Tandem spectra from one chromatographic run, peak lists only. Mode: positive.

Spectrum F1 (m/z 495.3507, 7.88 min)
89.060|21
133.085|23
177.113|17
221.141|6
267.270|4
311.295|100
312.295|24

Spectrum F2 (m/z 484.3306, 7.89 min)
89.063|5
95.086|3
133.086|6
166.090|4
177.111|3
210.115|4
227.201|5
267.270|5
303.238|3
311.296|100
312.301|28
343.243|5
377.204|3
481.343|3
482.344|3

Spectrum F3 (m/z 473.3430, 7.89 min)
83.086|3
85.101|4
87.043|8
89.061|32
95.086|4
111.078|4
115.116|4
131.071|5
133.089|16
171.143|5
175.144|3
177.111|20
219.114|3
227.199|5
253.170|4
265.164|4
267.265|8
310.188|3
311.294|100
312.297|22
470.354|4
471.329|13

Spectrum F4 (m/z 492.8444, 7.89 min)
89.060|20
133.086|15
177.112|8
221.134|3
267.274|4
311.295|100
312.297|22

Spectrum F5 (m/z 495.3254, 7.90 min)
89.059|14
133.085|20
155.100|4
177.113|8
221.137|3
267.270|4
311.295|80
312.297|22
495.324|100

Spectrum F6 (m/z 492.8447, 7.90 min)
85.101|3
87.041|4
89.060|19
133.087|6
177.111|13
221.133|4
311.294|100
312.299|20

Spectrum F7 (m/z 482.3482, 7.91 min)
87.044|4
89.060|6
133.085|6
210.120|4
311.295|100
312.299|23
344.257|3
480.797|4

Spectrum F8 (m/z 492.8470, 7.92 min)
87.045|4
89.060|13
133.087|23
151.155|4
175.097|3
177.121|14
199.126|3
242.253|3
281.719|4
311.295|100
312.299|25
484.333|4
492.840|9

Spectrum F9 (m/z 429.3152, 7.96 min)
80.055|7
81.068|5
84.089|6
85.100|10
89.061|38
107.076|6
109.102|17
123.080|6
123.114|5
133.087|43
134.088|6
143.888|5
146.066|5
165.083|7
168.059|5
175.098|10
177.111|23
178.117|7
183.210|7
268.274|6
285.291|5
309.190|6
311.293|100
312.298|35
352.270|7
352.319|6
353.231|14
408.458|5

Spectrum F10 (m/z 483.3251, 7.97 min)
87.045|4
97.101|6
101.060|9
175.139|8
177.112|6
200.204|5
214.159|6
261.171|6
283.227|7
289.244|5
292.843|6
403.738|8
429.274|8
455.331|5
464.271|4
480.334|6
480.551|10
481.339|4
481.566|6
483.332|100

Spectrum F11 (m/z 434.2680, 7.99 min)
98.984|100
178.999|8
197.012|7
200.968|6
202.004|4
218.022|5
228.997|3
267.175|11
281.106|6
292.029|3
311.299|11
312.303|5
328.155|7
337.094|5
377.101|5
383.104|3
432.264|3

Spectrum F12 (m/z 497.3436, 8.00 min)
97.102|4
118.980|3
144.957|2
155.141|3
199.130|2
284.813|3
289.199|2
290.829|2
295.185|2
311.286|3
312.243|3
312.293|2
313.303|2
317.272|2
317.322|3
339.267|3
379.722|2
407.169|2
434.863|2
435.366|2
439.344|4
488.884|3
494.559|29
495.221|2
495.280|3
495.505|2
495.566|9
497.346|100

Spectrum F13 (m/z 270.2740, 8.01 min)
85.104|100
225.169|86

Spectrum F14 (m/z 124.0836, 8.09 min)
85.047|5
124.085|100

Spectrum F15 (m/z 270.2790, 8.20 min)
83.084|4
85.080|5
85.101|5
97.101|4
126.126|7
132.955|5
163.953|5
255.241|5
270.282|100

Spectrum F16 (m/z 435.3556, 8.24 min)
98.984|100
116.995|11
137.932|3
267.171|5
321.762|3
329.207|3

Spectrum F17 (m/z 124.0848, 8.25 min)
96.048|5
124.087|100

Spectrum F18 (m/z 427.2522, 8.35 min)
87.042|4
109.102|100
110.106|7
119.087|4
127.114|25
142.941|5
151.152|4
162.909|5
165.092|14
175.076|4
178.091|4
181.971|5
197.979|4
199.008|5
199.973|4
230.979|4
267.237|4
267.271|6
273.065|4
277.066|4
281.074|4
324.326|6
337.873|5
393.372|13
394.371|8
411.384|12
424.487|6
425.399|4

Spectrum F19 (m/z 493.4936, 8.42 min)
83.051|55
85.101|31
98.984|100
108.085|52
140.997|64
150.029|38
155.104|84
165.094|41
167.140|47
177.060|38
183.210|40
195.172|33
209.184|31
226.212|34
242.279|50
255.233|66
266.262|50
283.178|84
283.250|31
283.267|41
319.339|41
376.113|33
422.385|43
437.265|43
454.697|45
462.164|31
474.852|33
490.445|45

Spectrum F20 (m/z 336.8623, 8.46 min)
83.088|22
86.094|35
95.087|31
97.061|28
97.103|75
128.103|59
135.118|22
139.115|31
156.135|30
163.893|26
205.191|23
233.225|35
238.229|21
254.248|23
303.307|51
309.919|38
318.150|22
321.312|100
335.298|23

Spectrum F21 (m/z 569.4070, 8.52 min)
81.034|6
101.096|6
115.034|6
115.111|13
117.092|8
136.976|6
137.105|6
173.155|19
175.130|6
185.132|10
214.166|10
227.213|13
231.199|8
233.180|16
234.183|8
272.198|17
282.281|6
283.308|6
284.292|11
303.312|7
327.213|6
362.202|6
516.535|8
566.417|11
566.558|6
566.614|8
567.416|6
569.406|100

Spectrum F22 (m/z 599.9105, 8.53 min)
85.102|10
87.047|50
89.064|13
99.080|21
102.054|12
156.103|12
157.120|12
165.099|11
173.118|11
175.134|26
183.170|12
186.090|10
223.797|12
227.201|100
228.199|11
229.956|13
238.235|12
265.844|11
280.297|14
291.219|15
300.758|10
311.296|12
357.275|10
409.199|11
473.343|17
552.543|17
590.886|13
597.536|15

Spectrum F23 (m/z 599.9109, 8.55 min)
87.044|12
89.061|9
93.069|4
98.984|8
117.091|13
123.084|5
126.125|4
128.023|4
133.089|5
173.155|8
199.174|8
227.149|7
227.201|100
228.205|17
229.201|4
231.202|5
236.249|5
256.238|4
263.229|4
285.061|6
299.264|4
315.922|4
327.298|5
349.276|4
543.397|4
596.392|6
597.396|8
597.429|5

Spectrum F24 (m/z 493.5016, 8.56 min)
84.088|27
85.099|49
95.084|33
98.984|100
127.150|47
129.093|56
148.085|37
193.185|20
227.198|35
247.245|21
265.147|25
267.175|30
277.107|28
283.264|47
318.832|25
323.061|20
330.254|26
354.811|20
360.811|23
410.228|32
435.359|43
477.834|42
490.536|27
491.508|32
493.498|65

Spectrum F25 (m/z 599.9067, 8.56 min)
86.061|5
87.044|14
101.098|5
109.101|5
115.113|5
117.092|13
142.089|4
145.110|4
156.103|4
175.098|6
175.130|7
181.941|4
185.136|5
186.128|4
227.201|100
228.208|20
233.175|4
242.257|5
255.234|7
265.180|6
268.263|4
274.140|5
279.184|5
314.278|4
508.325|5
596.891|5
597.393|4
597.944|5

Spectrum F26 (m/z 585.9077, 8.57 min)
87.043|5
89.062|6
95.088|3
111.117|4
115.112|5
116.114|3
117.090|10
173.152|6
175.134|4
183.176|5
199.171|9
200.176|3
220.149|5
227.200|100
228.207|27
229.203|6
233.174|4
255.232|4
311.297|4
323.099|5
339.833|3
444.733|4
457.297|4
558.012|4
582.873|6
583.404|6
584.379|6
585.909|23

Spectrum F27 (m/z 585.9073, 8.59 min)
86.059|5
109.102|5
115.075|6
117.093|14
165.093|4
173.147|4
175.131|6
176.124|4
199.167|10
227.200|100
228.204|31
229.212|4
241.951|4
256.234|6
288.141|4
323.208|4
333.186|4
389.754|8
413.245|5
421.260|5
445.256|4
458.280|4
487.318|4
558.019|4
559.025|4
582.871|8
583.434|8
585.910|38

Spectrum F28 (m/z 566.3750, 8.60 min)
81.069|4
87.042|3
98.984|4
99.085|4
139.152|4
193.193|4
199.162|5
201.123|3
227.172|4
227.201|71
228.156|3
228.205|11
282.281|12
283.266|12
284.268|5
293.230|3
301.701|3
309.324|7
310.314|19
311.314|3
327.337|4
328.343|3
367.736|3
529.129|4
532.547|4
563.359|4
564.400|7
566.371|100

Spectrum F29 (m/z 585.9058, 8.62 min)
99.081|11
101.093|9
115.111|27
117.092|63
157.121|9
173.154|11
175.132|27
199.171|11
202.138|8
203.175|10
210.817|8
226.187|7
227.202|100
228.203|22
234.200|7
247.815|9
255.232|18
257.230|8
295.696|8
311.300|20
312.292|18
465.133|7
558.018|10
558.980|7
564.752|8
582.378|9
582.892|11
585.912|35

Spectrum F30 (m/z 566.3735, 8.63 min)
123.119|1
146.094|1
151.108|1
183.173|1
199.166|1
227.199|17
228.208|2
241.940|1
257.177|2
265.258|1
279.186|1
282.276|4
283.265|4
284.267|2
299.314|2
301.700|1
310.313|6
311.292|2
414.964|2
477.799|1
515.899|1
546.484|1
555.385|1
563.393|1
563.900|4
564.399|4
564.763|1
566.371|100

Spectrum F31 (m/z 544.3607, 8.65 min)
81.030|5
101.058|5
108.084|5
117.092|6
124.079|5
133.086|4
134.068|6
175.136|10
177.110|7
199.169|4
215.128|4
227.166|7
227.199|48
236.175|4
243.162|4
244.165|6
255.222|4
277.163|4
282.186|4
310.268|5
312.302|4
338.241|5
396.698|7
535.050|7
541.380|9
541.541|6
542.426|4
544.361|100

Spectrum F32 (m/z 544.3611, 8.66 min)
81.031|6
81.070|4
87.045|9
163.072|3
175.140|4
183.175|5
199.170|9
200.114|5
204.156|4
227.199|21
228.202|13
229.149|4
231.025|4
234.174|5
273.188|4
283.173|4
320.737|3
349.260|4
362.145|4
409.260|3
429.279|4
465.251|4
497.255|6
541.363|4
541.538|4
541.871|4
542.372|5
544.357|100

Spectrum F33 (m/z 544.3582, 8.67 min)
81.032|9
99.077|4
116.977|3
175.124|5
185.113|3
186.117|5
198.902|4
201.173|3
227.202|15
233.176|5
248.172|5
284.832|4
305.209|4
321.122|3
329.116|4
331.227|3
371.241|4
400.262|4
409.785|4
442.273|3
487.318|4
487.740|4
508.699|5
541.368|4
541.539|5
541.886|4
542.386|4
544.361|100

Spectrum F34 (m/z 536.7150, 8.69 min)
79.067|8
87.045|16
99.082|12
100.088|10
117.090|33
121.064|8
146.113|8
147.118|8
156.092|8
175.133|43
186.130|22
215.149|21
225.046|16
227.204|8
228.196|8
233.172|20
273.196|18
281.292|10
282.215|8
282.278|100
283.274|21
299.311|28
327.198|8
339.334|9
387.230|12
429.283|11
504.378|8
533.508|9

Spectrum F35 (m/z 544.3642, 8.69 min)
88.048|8
115.080|18
117.091|19
119.083|11
133.103|10
171.144|8
186.121|19
200.122|10
204.152|9
226.250|10
227.071|11
233.179|28
248.168|9
263.149|9
271.058|8
273.201|9
286.949|10
307.839|12
389.270|8
416.319|9
426.407|9
487.344|11
497.321|10
541.354|14
541.437|9
541.528|14
542.409|9
544.367|100

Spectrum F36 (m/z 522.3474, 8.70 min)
170.977|12
182.159|7
183.176|7
190.903|10
199.175|11
224.203|6
227.061|7
227.202|23
228.208|12
233.176|8
267.013|11
283.265|16
283.823|6
284.280|8
291.214|6
298.348|12
299.317|7
311.303|12
327.287|7
385.793|7
460.386|9
495.829|12
503.136|8
519.602|9
520.276|7
520.376|10
520.590|9
522.345|100

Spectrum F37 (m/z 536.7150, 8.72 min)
108.090|8
115.075|9
117.089|19
139.070|9
140.042|7
166.129|8
175.130|21
184.859|6
184.887|6
186.123|7
223.060|10
225.039|6
233.173|8
281.293|16
282.279|100
283.286|7
299.305|9
309.202|8
313.200|8
346.259|8
349.261|6
365.170|8
371.101|22
399.336|8
417.216|8
433.892|8
505.338|7
533.364|9

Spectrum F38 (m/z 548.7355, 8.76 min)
81.032|6
87.046|5
99.083|6
108.084|6
115.074|6
117.091|100
134.987|7
157.098|5
157.129|8
173.114|6
173.135|5
175.132|72
204.156|22
233.176|26
234.178|7
239.174|7
251.202|6
286.938|8
291.211|6
299.232|6
309.223|6
311.301|12
349.247|22
393.009|5
437.310|6
446.708|8
530.608|6
545.499|6

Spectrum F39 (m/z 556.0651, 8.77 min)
81.030|34
87.044|35
108.086|10
117.091|100
118.093|24
133.084|13
175.134|34
176.137|15
186.123|44
187.130|10
195.812|10
199.104|11
217.191|10
221.156|24
233.174|37
237.150|11
244.163|10
271.216|10
284.274|14
291.218|11
371.245|21
459.272|11
553.265|17
553.335|10
553.404|65
554.363|13
554.417|61
554.472|20

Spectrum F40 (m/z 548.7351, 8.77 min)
87.051|8
99.078|23
101.099|13
108.085|23
109.102|13
117.090|100
137.055|8
146.114|31
150.091|9
157.116|13
164.928|10
166.130|12
171.114|8
175.133|60
176.136|13
227.196|12
233.179|11
252.264|8
256.244|10
281.301|14
296.256|9
311.310|17
349.254|9
362.833|9
367.284|9
455.165|8
494.003|11
527.223|10

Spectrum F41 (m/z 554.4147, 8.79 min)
117.090|100
149.135|16
175.131|53
186.124|41
204.153|12
215.129|11
227.202|21
233.170|22
236.146|10
236.949|11
239.097|11
249.072|11
260.855|10
263.965|11
273.186|11
279.191|11
282.280|12
283.273|14
296.256|23
311.293|38
313.267|11
389.276|12
429.268|11
551.523|16
551.624|20
552.046|14
552.503|13
554.415|21

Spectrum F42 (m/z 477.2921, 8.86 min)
91.052|7
98.984|100
116.999|10
162.909|10
203.105|11
204.149|9
227.246|7
240.882|10
246.809|8
253.039|27
277.135|7
283.266|7
307.714|7
309.107|24
339.274|10
362.751|6
365.167|18
367.175|8
384.171|6
386.820|5
421.229|16
422.241|6
431.351|5
444.879|7
462.266|6
474.282|7
475.303|11
475.360|6

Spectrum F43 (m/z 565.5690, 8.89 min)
101.063|8
108.084|8
115.078|8
117.090|15
145.124|9
203.088|10
209.135|7
221.951|9
263.236|9
264.269|9
281.301|17
282.282|100
283.282|16
299.308|26
300.311|10
309.327|8
310.310|63
311.311|16
327.343|17
340.220|7
380.244|7
399.195|8
409.271|10
562.533|10
563.323|9
563.393|14
563.583|8
565.571|95

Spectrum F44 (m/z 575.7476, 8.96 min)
81.030|33
99.083|37
102.102|9
115.075|15
117.091|100
146.105|15
157.106|14
159.109|9
168.183|11
175.132|57
186.126|57
187.128|18
195.150|10
204.155|23
215.151|33
233.175|47
235.171|9
247.182|9
273.208|13
284.783|10
291.219|29
292.220|16
322.307|9
329.201|11
392.747|11
407.300|18
572.437|14
573.353|12

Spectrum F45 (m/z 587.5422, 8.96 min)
79.066|16
97.064|8
133.088|8
159.121|15
175.141|14
208.910|8
227.197|11
243.943|13
253.207|10
256.260|8
263.237|20
267.938|8
287.944|15
302.709|9
311.297|10
311.735|12
364.294|11
369.270|9
419.118|10
425.319|11
475.183|30
568.543|9
584.542|14
585.344|11
585.391|11
585.467|14
585.832|9
587.551|100

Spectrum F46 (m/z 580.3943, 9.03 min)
99.082|17
117.092|14
175.131|18
179.223|8
186.124|9
215.141|12
244.166|9
247.829|8
255.231|15
282.271|13
283.275|10
302.210|9
310.319|8
310.337|9
314.270|8
314.304|9
320.255|11
324.290|15
325.292|12
332.237|9
371.247|9
463.350|8
525.346|16
536.548|9
553.286|8
577.524|8
578.428|13
580.391|100

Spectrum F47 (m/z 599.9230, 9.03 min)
87.043|34
95.087|30
117.087|17
199.163|21
212.200|19
227.202|100
229.140|22
247.023|23
255.232|99
280.230|22
301.061|19
311.299|30
315.289|22
321.248|26
329.338|21
339.294|17
348.748|24
375.067|19
441.299|20
558.376|17
561.445|17
563.371|22
591.920|17
596.393|22
596.549|19
597.424|21
597.517|17
599.921|60

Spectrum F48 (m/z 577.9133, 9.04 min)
81.031|38
87.045|16
101.102|20
108.086|13
115.078|12
117.091|96
137.107|24
166.129|24
175.135|100
186.125|35
215.147|53
227.198|29
233.177|44
244.166|39
251.048|14
255.241|16
273.181|15
282.279|80
310.311|24
313.208|18
323.307|16
349.258|13
389.260|27
487.334|15
575.374|46
575.410|55
575.586|17
576.405|32

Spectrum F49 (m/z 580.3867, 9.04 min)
81.032|12
117.091|24
165.104|6
186.119|10
215.144|22
227.203|16
233.183|9
243.157|7
244.167|13
255.233|21
272.184|6
280.265|12
281.296|16
282.284|17
282.698|7
296.298|11
302.204|7
311.282|7
323.308|6
341.317|14
349.260|6
562.569|7
568.074|8
577.382|7
577.522|11
578.438|10
578.509|7
580.391|100

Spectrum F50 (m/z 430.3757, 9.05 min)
83.011|9
98.985|11
121.064|6
126.008|8
137.092|8
145.103|8
164.081|16
165.057|11
165.091|100
167.071|18
168.077|6
169.052|6
178.092|6
191.102|7
193.084|8
205.090|7
207.103|17
231.128|6
251.137|7
303.215|6
305.212|6
329.250|6
336.900|8
347.239|8
362.313|7
428.308|16
428.730|7
430.381|30

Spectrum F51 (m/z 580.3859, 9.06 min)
81.030|8
99.080|5
115.077|5
117.090|11
175.132|12
215.145|10
227.201|15
233.179|9
243.165|5
244.161|8
255.229|11
256.231|6
282.283|11
283.274|8
296.265|7
296.294|5
310.307|12
314.304|5
323.300|5
324.293|7
371.239|7
411.269|5
562.549|5
563.543|7
577.907|7
577.953|5
578.537|5
580.387|100

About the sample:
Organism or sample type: Homo sapiens
MS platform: maXis impact HD
Preparation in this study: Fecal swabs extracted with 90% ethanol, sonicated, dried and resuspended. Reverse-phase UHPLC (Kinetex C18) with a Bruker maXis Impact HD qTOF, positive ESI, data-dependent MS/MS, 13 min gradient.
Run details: material: stool (fecal swab); extract: 90% ethanol-water; method: reverse-phase C18 LC-MS, maXis Impact HD qTOF
Project: American Gut Phase 1 - Metabolomics
